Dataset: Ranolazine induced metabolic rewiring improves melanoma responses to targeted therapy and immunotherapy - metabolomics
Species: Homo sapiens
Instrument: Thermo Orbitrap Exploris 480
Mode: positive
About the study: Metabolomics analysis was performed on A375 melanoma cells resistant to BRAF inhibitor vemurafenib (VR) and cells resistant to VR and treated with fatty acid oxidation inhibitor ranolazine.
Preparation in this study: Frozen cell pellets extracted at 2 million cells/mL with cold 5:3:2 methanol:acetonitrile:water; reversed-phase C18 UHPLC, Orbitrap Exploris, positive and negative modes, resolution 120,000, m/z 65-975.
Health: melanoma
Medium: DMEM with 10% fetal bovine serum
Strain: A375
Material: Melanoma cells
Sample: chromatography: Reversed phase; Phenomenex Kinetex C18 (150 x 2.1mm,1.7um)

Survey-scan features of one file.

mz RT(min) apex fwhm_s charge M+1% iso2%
371.043 1.82 6.0e4 1 - - -
235.118 1.82 5.5e4 1 - - -
369.152 1.82 5.4e4 2 - - -
143.070 1.82 5.2e4 69 - - -
269.100 1.82 4.3e4 2 - - -
367.136 1.82 4.2e4 1 - - -
84.081 1.82 4.2e5 13 - - -
390.197 1.82 1.1e5 1 - - -
608.386 1.82 1.1e5 1 - - -
195.088 1.82 7.9e4 1 - - -
91.039 1.82 7.8e4 3 - - -
357.188 1.82 6.7e4 1 - - -
225.185 1.82 5.3e4 48 - - -
459.257 1.83 3.7e5 2 - - -
114.091 1.83 3.4e5 3 - - -
110.522 1.83 2.0e5 2 - - -
160.170 1.83 1.2e5 1 - - -
419.264 1.83 9.5e4 1 - - -
481.400 1.83 9.0e4 1 - - -
263.098 1.83 8.2e4 2 - - -
281.100 1.83 6.7e4 4 - - -
649.320 1.83 6.1e4 1 - - -
193.143 1.83 2.8e5 2 - - -
171.138 1.83 2.4e5 2 - - -
633.419 1.83 2.4e5 1 2 66 -
180.099 1.83 1.9e5 42 - - -
231.123 1.83 1.9e5 2 - - -
239.175 1.83 1.5e5 2 - - -
189.149 1.83 1.3e5 2 - - -
437.275 1.83 1.1e5 2 - - -
297.131 1.83 1.1e5 4 - - -
198.128 1.83 9.9e4 1 - - -
259.202 1.83 8.9e4 1 - - -
199.096 1.83 8.7e4 4 - - -
181.086 1.83 7.4e4 5 - - -
283.152 1.83 7.2e4 4 - - -
117.091 1.83 7.2e4 3 - - -
157.086 1.83 7.1e4 14 - - -
379.249 1.83 6.9e4 1 - - -
159.121 1.83 6.7e4 73 - - -
